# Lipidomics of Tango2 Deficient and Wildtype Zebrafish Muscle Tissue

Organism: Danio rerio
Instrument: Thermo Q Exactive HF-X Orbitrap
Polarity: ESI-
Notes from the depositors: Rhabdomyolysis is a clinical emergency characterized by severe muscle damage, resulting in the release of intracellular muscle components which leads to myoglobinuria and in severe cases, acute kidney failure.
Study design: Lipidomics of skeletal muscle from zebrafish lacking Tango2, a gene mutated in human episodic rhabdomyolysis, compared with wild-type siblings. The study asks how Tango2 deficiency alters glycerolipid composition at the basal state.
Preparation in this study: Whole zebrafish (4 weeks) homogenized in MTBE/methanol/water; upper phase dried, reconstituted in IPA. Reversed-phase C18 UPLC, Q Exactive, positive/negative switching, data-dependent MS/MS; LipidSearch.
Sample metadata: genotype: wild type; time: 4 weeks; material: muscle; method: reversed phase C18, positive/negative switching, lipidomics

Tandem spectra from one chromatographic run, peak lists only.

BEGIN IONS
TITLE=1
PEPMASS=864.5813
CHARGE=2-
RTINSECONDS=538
327.2308 82
435.0209 67
436.0239 100
540.2463 48
581.0549 50
650.0460 65
651.0504 70
702.1941 88
END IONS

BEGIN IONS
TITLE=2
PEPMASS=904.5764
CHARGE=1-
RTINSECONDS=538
78.9579 16
133.8809 16
139.1792 16
257.2280 28
301.2187 100
327.2332 31
329.2479 26
335.2603 93
539.6827 16
702.2859 28
END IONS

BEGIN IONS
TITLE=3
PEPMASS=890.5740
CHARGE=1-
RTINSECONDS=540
78.9583 45
168.0424 32
224.0714 26
229.2002 18
283.2444 71
327.2332 100
355.2663 65
536.0290 18
702.6088 27
END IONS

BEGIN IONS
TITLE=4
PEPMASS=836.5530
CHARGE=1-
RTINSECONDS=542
59.0127 13
60.9322 13
78.9583 22
140.0106 10
241.2176 100
283.2425 38
327.2337 60
329.2499 19
702.3106 10
776.5162 8
END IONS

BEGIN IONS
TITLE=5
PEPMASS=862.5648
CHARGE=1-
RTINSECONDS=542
60.9276 98
64.0819 40
213.0133 100
251.2697 39
487.9688 47
596.0872 49
702.4346 89
707.8594 45
770.9588 43
END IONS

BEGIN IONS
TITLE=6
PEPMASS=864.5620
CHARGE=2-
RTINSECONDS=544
301.7062 76
327.2305 58
329.2478 95
435.0201 93
436.0235 100
701.5133 77
END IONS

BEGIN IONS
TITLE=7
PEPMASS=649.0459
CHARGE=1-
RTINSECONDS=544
60.9316 4
101.0486 2
213.0148 3
301.7038 4
347.0123 2
367.0200 2
435.0218 21
580.0511 4
629.0349 2
649.0462 100
END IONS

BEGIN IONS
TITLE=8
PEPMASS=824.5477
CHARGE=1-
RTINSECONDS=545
78.9582 24
168.0425 20
253.2186 62
255.2325 100
275.2029 63
277.2201 41
279.2351 56
281.2481 71
301.2177 84
303.2326 100
END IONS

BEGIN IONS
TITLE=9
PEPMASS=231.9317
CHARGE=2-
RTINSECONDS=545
99.9249 94
100.9327 37
115.9198 59
116.9278 49
142.9439 37
143.9516 44
175.9416 100
186.9337 49
187.9418 72
215.5956 40
END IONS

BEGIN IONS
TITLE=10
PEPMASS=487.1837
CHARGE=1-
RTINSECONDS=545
60.9302 8
73.0397 64
85.0399 7
173.0583 9
259.1067 100
487.1844 50
END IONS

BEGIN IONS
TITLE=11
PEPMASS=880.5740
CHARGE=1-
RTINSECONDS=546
78.9581 36
152.9953 43
277.2177 100
327.2357 11
329.2496 17
335.2599 39
465.2450 11
483.2467 9
701.3051 11
854.9436 8
END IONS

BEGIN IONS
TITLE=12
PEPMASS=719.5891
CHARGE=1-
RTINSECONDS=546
60.9357 73
60.9389 48
152.9947 40
153.1205 35
301.7109 83
335.1096 37
602.5905 41
710.4772 100
END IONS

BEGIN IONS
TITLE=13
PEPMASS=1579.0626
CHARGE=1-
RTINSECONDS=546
128.8980 11
237.7065 11
242.2884 10
279.2334 100
280.2369 26
283.2433 21
301.7089 41
327.2318 54
328.2380 16
710.6058 19
END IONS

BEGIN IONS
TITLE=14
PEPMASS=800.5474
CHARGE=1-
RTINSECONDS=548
60.9297 4
168.0424 5
253.2175 75
255.2339 4
279.2334 100
740.5205 6
END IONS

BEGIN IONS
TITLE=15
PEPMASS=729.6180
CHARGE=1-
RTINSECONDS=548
60.9260 89
60.9291 100
97.8602 58
161.0412 58
188.1360 57
200.1256 57
321.9925 59
460.1640 69
499.5680 64
701.2835 75
END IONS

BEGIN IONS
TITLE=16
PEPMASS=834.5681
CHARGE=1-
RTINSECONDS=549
59.0128 9
60.9320 18
78.9579 14
152.9948 8
229.1987 7
283.2427 46
327.2331 100
521.8586 7
702.0448 8
813.5901 7
END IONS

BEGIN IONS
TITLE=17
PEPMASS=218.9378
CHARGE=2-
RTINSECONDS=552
132.9902 22
154.9920 15
160.8419 17
170.9867 32
174.9898 100
175.0371 19
178.9919 53
190.9922 29
198.9823 49
199.0003 66
END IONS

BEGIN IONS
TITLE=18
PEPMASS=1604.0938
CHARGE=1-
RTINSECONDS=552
122.7439 9
255.2337 100
257.2251 11
301.2180 91
480.3098 12
684.8909 10
711.5248 34
764.5279 47
1417.1951 12
1515.4771 10
END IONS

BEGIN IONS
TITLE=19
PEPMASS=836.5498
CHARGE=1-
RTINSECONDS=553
60.9287 30
78.9581 36
140.0113 19
196.0377 21
241.2180 70
283.2445 58
285.2604 44
301.7067 37
327.2336 100
329.2485 97
END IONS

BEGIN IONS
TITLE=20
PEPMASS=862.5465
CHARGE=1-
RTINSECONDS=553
60.9301 97
60.9335 82
62.0161 50
99.9584 44
189.8601 43
198.8544 48
213.0141 100
533.2852 52
702.1830 84
706.4229 44
END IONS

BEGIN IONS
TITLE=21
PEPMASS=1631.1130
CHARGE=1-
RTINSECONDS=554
255.2334 60
257.2280 21
281.2498 69
301.2176 100
302.2194 24
303.2328 12
702.7189 12
764.5344 18
765.5325 12
791.5388 13
END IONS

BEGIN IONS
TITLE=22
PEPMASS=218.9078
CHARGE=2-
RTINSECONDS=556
60.9308 14
132.9896 12
158.8922 10
170.9874 36
174.9897 100
178.9919 47
179.1630 11
190.9929 33
198.9818 32
199.0002 63
END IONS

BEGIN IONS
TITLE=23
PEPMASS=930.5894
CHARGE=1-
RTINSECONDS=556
168.0434 16
193.9486 11
194.8327 12
229.1962 12
283.2448 33
308.1873 12
327.2338 54
335.2594 100
688.2925 12
702.8008 23
END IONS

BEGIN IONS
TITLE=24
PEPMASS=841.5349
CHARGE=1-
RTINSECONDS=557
60.9281 6
61.9873 100
281.2485 7
281.7471 5
301.2193 7
301.7043 11
303.2341 9
304.2354 4
416.4337 4
701.6265 8
END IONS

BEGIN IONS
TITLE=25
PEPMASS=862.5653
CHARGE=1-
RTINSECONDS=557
60.9315 82
213.0144 100
269.9768 31
617.3677 35
701.2887 48
740.0106 32
END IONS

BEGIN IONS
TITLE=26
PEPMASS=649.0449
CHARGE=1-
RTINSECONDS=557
60.9295 3
60.9328 4
74.0909 2
183.8399 2
213.0142 3
347.0137 3
435.0232 18
524.9972 2
629.0367 3
649.0458 100
END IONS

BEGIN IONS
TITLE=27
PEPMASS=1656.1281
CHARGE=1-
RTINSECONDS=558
128.5622 12
215.5836 100
215.6098 51
257.2271 22
281.2487 77
301.2190 80
301.7043 25
399.9955 17
411.1274 12
790.5374 29
END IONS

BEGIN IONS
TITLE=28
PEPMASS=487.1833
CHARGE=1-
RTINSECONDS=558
73.0398 78
85.0396 11
173.0585 12
259.1066 100
487.1839 59
END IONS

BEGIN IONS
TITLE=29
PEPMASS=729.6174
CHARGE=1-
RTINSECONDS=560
60.9328 100
141.9170 35
157.8381 37
158.8885 35
175.9560 35
241.2190 74
253.2186 45
301.7041 87
332.0697 38
701.4263 55
END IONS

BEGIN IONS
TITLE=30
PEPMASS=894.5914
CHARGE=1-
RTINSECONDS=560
112.9848 34
168.0432 6
245.9513 4
277.2180 100
277.2504 7
349.2754 55
569.6307 4
586.5833 5
702.0194 9
834.5673 8
END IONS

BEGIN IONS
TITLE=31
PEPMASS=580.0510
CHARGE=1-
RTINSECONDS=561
60.9387 2
176.1248 1
215.1464 1
367.0360 8
491.0439 2
559.0365 2
560.0456 2
580.0503 100
END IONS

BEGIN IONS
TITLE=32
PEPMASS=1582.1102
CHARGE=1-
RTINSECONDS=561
168.0430 6
224.0695 5
255.2331 54
277.2179 67
279.2333 100
281.2492 14
701.8322 5
740.5295 16
766.5360 17
END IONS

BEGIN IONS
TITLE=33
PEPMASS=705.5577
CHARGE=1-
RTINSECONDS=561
78.9580 100
168.0426 86
705.5533 28
END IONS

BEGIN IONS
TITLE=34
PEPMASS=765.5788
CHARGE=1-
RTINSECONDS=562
78.9580 36
168.0427 38
255.2336 13
256.2360 8
277.2178 27
279.2335 100
281.2489 27
301.2172 8
302.2216 7
705.5549 11
END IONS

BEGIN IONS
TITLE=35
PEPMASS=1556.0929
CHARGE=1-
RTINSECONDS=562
168.0432 6
255.2333 80
277.2178 100
301.7086 5
740.5250 29
END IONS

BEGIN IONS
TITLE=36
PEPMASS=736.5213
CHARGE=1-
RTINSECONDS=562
78.9581 12
213.1859 18
227.2014 100
241.2172 90
253.2182 12
255.2333 69
257.2278 11
281.2474 8
301.2171 36
303.2336 15
END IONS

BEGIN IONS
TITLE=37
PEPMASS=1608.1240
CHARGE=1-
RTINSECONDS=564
168.0432 8
224.0687 7
255.2315 9
256.2350 5
277.2180 74
278.2182 4
279.2333 100
281.2491 66
301.6577 9
766.5430 36
END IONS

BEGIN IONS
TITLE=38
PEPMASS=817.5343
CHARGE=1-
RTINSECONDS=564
60.9283 7
61.9874 100
277.2180 13
278.2222 8
279.2342 17
280.2372 12
281.2497 12
282.2534 9
302.2221 7
307.2653 8
END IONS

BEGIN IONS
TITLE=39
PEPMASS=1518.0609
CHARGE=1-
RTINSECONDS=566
140.0112 15
196.0379 12
255.2335 69
257.2264 23
277.2153 12
279.2339 33
281.2481 52
301.2179 100
303.2345 52
710.0490 25
END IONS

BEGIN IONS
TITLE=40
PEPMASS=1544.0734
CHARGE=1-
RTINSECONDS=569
140.0124 9
196.0378 11
255.2310 21
257.2263 19
279.2331 11
281.2490 87
301.2180 100
303.2318 14
478.2950 12
762.5129 18
END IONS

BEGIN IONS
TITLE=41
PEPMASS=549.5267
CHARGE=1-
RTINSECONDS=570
60.9331 1
104.0616 1
120.9129 1
163.1025 1
207.8095 1
373.0113 1
549.5267 100
END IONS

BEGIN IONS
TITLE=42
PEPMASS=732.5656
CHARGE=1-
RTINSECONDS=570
59.0128 100
60.9289 13
71.0129 43
89.0234 92
101.0236 43
113.0238 22
119.0343 29
225.2229 18
271.2296 11
326.2710 55
END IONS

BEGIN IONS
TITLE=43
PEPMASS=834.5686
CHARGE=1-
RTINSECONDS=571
59.0127 14
60.9338 15
78.9581 31
168.0420 14
277.2177 35
281.2481 16
283.2427 48
327.2334 100
349.2743 15
464.3155 29
END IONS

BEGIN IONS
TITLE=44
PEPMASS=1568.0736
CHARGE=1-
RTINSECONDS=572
140.0115 9
203.1800 6
255.2344 19
257.2276 20
281.2493 90
301.2178 100
478.2940 8
711.1111 12
736.4971 5
762.5164 15
END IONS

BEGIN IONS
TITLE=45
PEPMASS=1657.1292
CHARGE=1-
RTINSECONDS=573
168.0428 7
224.0692 5
255.2334 100
256.2362 19
283.2437 18
327.2334 54
328.2375 14
480.3060 7
790.5413 24
791.5413 20
END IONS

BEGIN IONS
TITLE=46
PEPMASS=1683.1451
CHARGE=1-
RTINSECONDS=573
255.2335 75
256.2345 15
281.2492 100
282.2527 24
283.2423 26
327.2332 66
328.2388 21
790.5380 25
816.5540 18
817.5555 19
END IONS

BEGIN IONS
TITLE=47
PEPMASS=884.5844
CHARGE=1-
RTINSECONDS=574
78.9581 47
152.9954 21
241.0123 45
283.2702 35
284.2678 23
301.2178 13
302.2215 14
327.2339 55
349.2754 100
711.8275 16
END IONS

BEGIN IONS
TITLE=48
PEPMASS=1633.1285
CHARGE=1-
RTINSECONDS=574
255.2328 100
256.2354 20
277.2180 59
279.2315 24
281.2500 51
283.2429 21
303.2304 20
327.2329 42
328.2376 19
712.2682 19
END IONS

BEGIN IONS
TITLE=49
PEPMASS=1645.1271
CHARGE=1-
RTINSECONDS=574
255.2328 100
269.2463 61
283.2427 26
301.2159 58
327.2316 68
328.2365 25
329.2458 30
712.2142 62
778.5490 22
790.5496 27
END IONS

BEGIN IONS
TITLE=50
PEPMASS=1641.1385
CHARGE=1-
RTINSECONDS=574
255.2336 89
283.2416 39
327.2341 100
328.2362 28
464.3144 13
712.1898 32
774.5521 18
775.5522 23
790.5404 26
791.5444 16
END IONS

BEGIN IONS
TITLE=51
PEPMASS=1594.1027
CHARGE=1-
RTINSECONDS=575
241.2174 69
255.2329 62
279.2342 100
281.2465 24
301.2165 31
303.2337 82
305.2481 32
327.2325 40
728.5306 20
790.5491 30
END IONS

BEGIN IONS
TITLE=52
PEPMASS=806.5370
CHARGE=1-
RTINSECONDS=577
78.9581 14
152.9955 16
219.0045 13
255.2339 27
277.2177 42
279.2331 8
283.2638 8
301.2197 9
327.2337 7
349.2754 100
END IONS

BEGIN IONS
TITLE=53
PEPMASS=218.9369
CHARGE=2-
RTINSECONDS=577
60.5819 16
75.4545 10
132.9906 10
170.9869 26
174.9897 100
175.0373 17
178.9929 53
190.9924 22
198.9817 41
198.9996 48
END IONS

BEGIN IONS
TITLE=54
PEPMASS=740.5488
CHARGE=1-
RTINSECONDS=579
78.9580 6
152.9952 9
215.1823 13
241.2174 41
277.2182 8
288.2930 100
740.5468 7
END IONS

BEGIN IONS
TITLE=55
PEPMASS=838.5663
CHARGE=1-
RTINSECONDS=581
60.9329 20
78.9582 27
168.0425 18
241.2186 14
257.2285 23
269.2492 96
301.2175 100
303.2330 14
329.2472 15
702.6744 15
END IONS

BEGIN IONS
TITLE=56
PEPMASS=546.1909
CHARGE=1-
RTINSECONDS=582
160.8416 100
546.1902 39
END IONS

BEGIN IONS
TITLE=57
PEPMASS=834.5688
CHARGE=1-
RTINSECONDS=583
60.9327 29
78.9580 27
152.9963 31
241.2164 16
281.2494 17
282.2531 17
283.2408 29
327.2331 100
464.3151 26
701.9994 20
END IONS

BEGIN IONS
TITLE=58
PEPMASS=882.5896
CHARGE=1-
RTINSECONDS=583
78.9582 10
112.9850 6
152.9955 4
168.0422 5
279.2332 100
335.2599 37
END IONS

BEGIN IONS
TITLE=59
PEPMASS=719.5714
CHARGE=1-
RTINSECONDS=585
60.9308 4
78.9581 100
152.9954 5
168.0427 84
255.2334 11
301.7037 4
719.5701 26
END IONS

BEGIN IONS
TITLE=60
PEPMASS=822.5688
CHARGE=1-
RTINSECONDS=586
60.9350 6
78.9581 7
168.0434 6
279.2332 100
335.2599 38
701.8871 4
END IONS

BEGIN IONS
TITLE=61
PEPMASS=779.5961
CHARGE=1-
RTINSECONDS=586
78.9581 100
168.0426 83
241.2180 46
242.2222 22
269.2487 63
270.2523 35
301.2177 34
302.2204 33
329.2503 24
719.5692 36
END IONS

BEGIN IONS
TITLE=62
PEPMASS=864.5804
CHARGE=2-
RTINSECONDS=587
238.5387 39
269.2462 100
291.5163 54
327.2294 72
329.2458 68
436.0231 54
499.8810 45
625.5280 52
701.4070 44
804.5607 81
END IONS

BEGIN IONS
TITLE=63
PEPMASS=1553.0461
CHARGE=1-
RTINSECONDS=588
140.0116 19
196.0372 24
255.2336 79
256.2343 19
281.2491 92
282.2497 21
283.2437 41
327.2332 100
328.2386 38
709.8997 29
END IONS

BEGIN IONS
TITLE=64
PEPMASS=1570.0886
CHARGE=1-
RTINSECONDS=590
140.0111 12
196.0374 12
255.2329 69
281.2492 79
283.2439 43
301.7094 11
327.2338 100
709.3893 10
762.5143 13
788.5253 18
END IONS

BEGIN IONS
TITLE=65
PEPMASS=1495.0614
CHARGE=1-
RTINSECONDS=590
140.0112 18
196.0372 14
255.2331 94
256.2363 24
281.2491 50
283.2425 39
284.2442 15
327.2332 100
328.2350 32
762.5135 13
END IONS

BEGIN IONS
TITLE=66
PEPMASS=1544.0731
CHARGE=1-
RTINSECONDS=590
140.0112 10
196.0372 7
229.1950 6
255.2334 100
283.2440 30
327.2336 71
452.2820 11
710.1415 5
762.5092 23
END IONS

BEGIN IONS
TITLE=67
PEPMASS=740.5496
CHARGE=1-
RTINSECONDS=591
60.9331 5
78.9580 4
152.9953 11
241.2177 41
255.2339 5
277.2178 7
288.2929 100
702.1443 5
740.5421 7
END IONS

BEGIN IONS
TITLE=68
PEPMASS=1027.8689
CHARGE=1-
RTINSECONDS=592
124.9589 43
299.2618 53
301.7148 56
340.7525 37
360.1536 41
699.6079 100
711.0546 63
711.2035 74
858.2555 48
END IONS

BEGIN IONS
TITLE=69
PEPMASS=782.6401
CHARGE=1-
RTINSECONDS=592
60.9340 10
68.9680 4
78.9580 100
153.8140 4
168.0426 82
329.0878 4
535.2081 4
701.8439 8
722.6198 63
748.9979 4
END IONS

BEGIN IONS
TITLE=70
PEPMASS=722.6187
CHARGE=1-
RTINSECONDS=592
78.9581 100
168.0426 80
722.6188 44
END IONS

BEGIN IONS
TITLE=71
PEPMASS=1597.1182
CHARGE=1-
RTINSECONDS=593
253.2179 44
255.2334 60
256.2363 17
269.2483 36
281.2491 100
282.2510 20
283.2436 43
327.2331 86
328.2346 25
709.8759 23
END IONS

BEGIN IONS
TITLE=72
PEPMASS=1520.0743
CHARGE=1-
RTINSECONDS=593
196.0374 11
229.1960 9
255.2336 34
281.2494 100
283.2420 28
327.2335 76
478.2966 8
709.0483 14
762.5291 8
788.5302 19
END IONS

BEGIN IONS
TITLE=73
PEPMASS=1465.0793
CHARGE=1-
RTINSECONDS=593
140.0116 12
196.0382 6
255.2048 7
255.2333 100
283.2428 30
327.1929 5
327.2339 77
452.2784 14
701.9403 5
762.5103 29
END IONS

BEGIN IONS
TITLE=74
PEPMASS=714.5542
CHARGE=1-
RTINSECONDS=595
59.0128 100
71.0128 43
89.0234 95
101.0237 45
113.0237 21
119.0341 27
218.9996 22
225.2231 8
280.2646 8
534.4881 18
END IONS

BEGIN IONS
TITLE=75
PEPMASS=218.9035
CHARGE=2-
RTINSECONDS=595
132.9896 12
154.9926 12
170.9875 28
174.9899 100
175.0373 20
178.9928 44
179.0106 12
190.9928 32
198.9813 45
198.9997 58
END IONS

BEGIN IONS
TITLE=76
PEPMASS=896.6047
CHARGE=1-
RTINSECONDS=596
78.9579 5
168.0429 4
279.2334 100
349.2751 37
702.1313 4
836.5776 4
END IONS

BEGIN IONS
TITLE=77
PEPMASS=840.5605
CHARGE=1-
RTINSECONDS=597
59.0128 6
60.9335 7
78.9581 13
140.0106 9
196.0381 11
255.2332 6
259.2444 9
269.2504 17
303.2333 100
357.2809 38
END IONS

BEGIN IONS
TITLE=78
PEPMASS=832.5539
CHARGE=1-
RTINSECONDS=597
78.9580 50
152.9953 33
267.9671 13
281.2494 62
283.2688 100
301.7064 13
303.2334 26
327.2326 72
349.2737 34
701.4499 12
END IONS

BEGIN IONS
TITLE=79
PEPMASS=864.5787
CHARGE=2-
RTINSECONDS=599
196.5345 11
200.5194 13
269.2491 100
283.2397 17
327.2333 52
435.0164 17
436.0234 17
701.9465 17
804.5554 35
1214.8999 12
END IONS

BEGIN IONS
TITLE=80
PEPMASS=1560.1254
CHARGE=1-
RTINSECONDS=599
224.0677 4
253.2162 12
255.2332 81
279.2333 100
281.2491 15
742.5413 31
END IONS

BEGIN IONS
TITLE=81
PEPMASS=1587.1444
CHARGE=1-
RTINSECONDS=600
255.2331 39
256.2346 7
279.2335 100
280.2364 22
281.2489 38
282.2523 9
742.5466 8
743.5474 8
768.5514 9
769.5661 8
END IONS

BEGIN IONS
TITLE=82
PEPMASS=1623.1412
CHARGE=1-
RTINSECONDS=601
255.2333 67
256.2367 17
269.2489 51
270.2506 18
279.2333 100
280.2355 26
327.2337 41
742.5490 21
743.5557 17
805.5635 16
END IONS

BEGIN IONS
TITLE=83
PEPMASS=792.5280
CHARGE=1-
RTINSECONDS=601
60.9426 7
78.9581 15
168.0429 10
224.0702 8
255.2332 100
279.2334 94
281.2489 24
303.2332 23
329.2490 18
711.0797 12
END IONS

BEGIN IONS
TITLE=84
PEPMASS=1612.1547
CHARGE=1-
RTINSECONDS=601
168.0428 5
224.0683 5
255.2320 8
279.2335 100
281.2159 5
281.2489 75
709.9266 12
768.5579 29
END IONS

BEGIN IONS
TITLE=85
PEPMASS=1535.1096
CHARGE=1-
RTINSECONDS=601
253.2178 66
255.2336 100
256.2350 24
269.2473 30
270.2511 12
279.2336 76
280.2358 17
327.2314 15
709.9769 25
742.5490 13
END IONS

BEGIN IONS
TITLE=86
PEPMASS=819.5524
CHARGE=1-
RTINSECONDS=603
61.9873 100
78.9582 4
255.2331 18
256.2370 8
279.2330 18
280.2353 8
281.2494 13
282.2535 7
END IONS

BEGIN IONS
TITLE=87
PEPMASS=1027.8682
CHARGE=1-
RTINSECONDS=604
72.9392 44
264.1611 43
301.7088 100
380.4355 43
468.8118 42
699.6035 69
701.6298 65
END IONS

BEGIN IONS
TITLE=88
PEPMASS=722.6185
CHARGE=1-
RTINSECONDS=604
60.9398 6
78.9581 100
168.0427 75
277.2176 27
279.2340 23
281.2508 5
301.2183 16
438.2989 6
709.4807 9
722.6193 33
END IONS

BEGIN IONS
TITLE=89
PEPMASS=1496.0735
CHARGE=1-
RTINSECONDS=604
140.0115 7
196.0377 4
255.2334 68
259.2427 9
275.2030 10
283.2624 6
301.7095 5
303.2334 100
452.2806 7
738.5092 19
END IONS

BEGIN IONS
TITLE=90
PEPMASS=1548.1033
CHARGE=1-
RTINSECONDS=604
140.0114 10
241.2170 16
255.2326 28
259.2419 9
279.2341 26
281.2489 100
303.2335 92
329.2498 27
710.5262 12
764.5312 15
END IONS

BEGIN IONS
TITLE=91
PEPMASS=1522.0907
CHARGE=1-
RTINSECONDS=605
140.0111 7
241.2165 5
255.2333 51
259.2443 9
279.2314 7
281.2490 37
303.2334 100
329.2472 6
738.5129 9
764.5291 9
END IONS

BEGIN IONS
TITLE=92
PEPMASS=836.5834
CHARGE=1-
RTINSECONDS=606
60.9346 17
78.9582 26
168.0436 12
229.1959 10
283.2421 48
327.2337 100
448.3192 10
466.3302 33
701.9303 10
776.5687 17
END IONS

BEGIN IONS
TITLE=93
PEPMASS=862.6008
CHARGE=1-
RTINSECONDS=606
60.9339 67
60.9370 40
213.0151 100
635.3961 34
702.0324 43
END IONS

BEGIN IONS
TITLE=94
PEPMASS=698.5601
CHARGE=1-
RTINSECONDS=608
59.0128 100
71.0128 44
89.0235 74
101.0236 39
113.0235 27
119.0342 37
237.2228 13
255.2329 10
280.2652 24
536.5048 27
END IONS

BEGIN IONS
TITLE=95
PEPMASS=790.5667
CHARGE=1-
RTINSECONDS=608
60.9326 10
78.9583 12
140.0112 11
241.2173 47
253.2175 30
255.2331 29
267.2344 10
269.2485 24
281.2488 100
329.2492 62
END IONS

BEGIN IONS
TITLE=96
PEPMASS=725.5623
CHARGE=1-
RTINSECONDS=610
78.9580 100
168.0426 76
725.5616 33
END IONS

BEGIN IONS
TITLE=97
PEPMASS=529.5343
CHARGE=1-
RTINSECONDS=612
223.2069 32
240.2337 18
241.2169 13
244.2665 25
266.2496 100
270.2827 13
282.2445 13
481.5124 7
499.5245 10
529.5336 32
END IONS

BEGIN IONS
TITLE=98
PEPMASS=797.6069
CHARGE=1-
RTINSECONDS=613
60.9349 5
168.0423 5
241.2174 36
288.2931 100
737.5782 5
END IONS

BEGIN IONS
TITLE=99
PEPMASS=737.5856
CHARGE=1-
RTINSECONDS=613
241.2175 39
288.2931 100
END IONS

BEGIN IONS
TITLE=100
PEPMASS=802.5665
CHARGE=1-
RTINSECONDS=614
60.9342 8
60.9378 8
78.9581 7
253.2176 25
255.2331 52
279.2336 100
281.2495 34
283.2421 9
295.2656 26
327.2352 13
END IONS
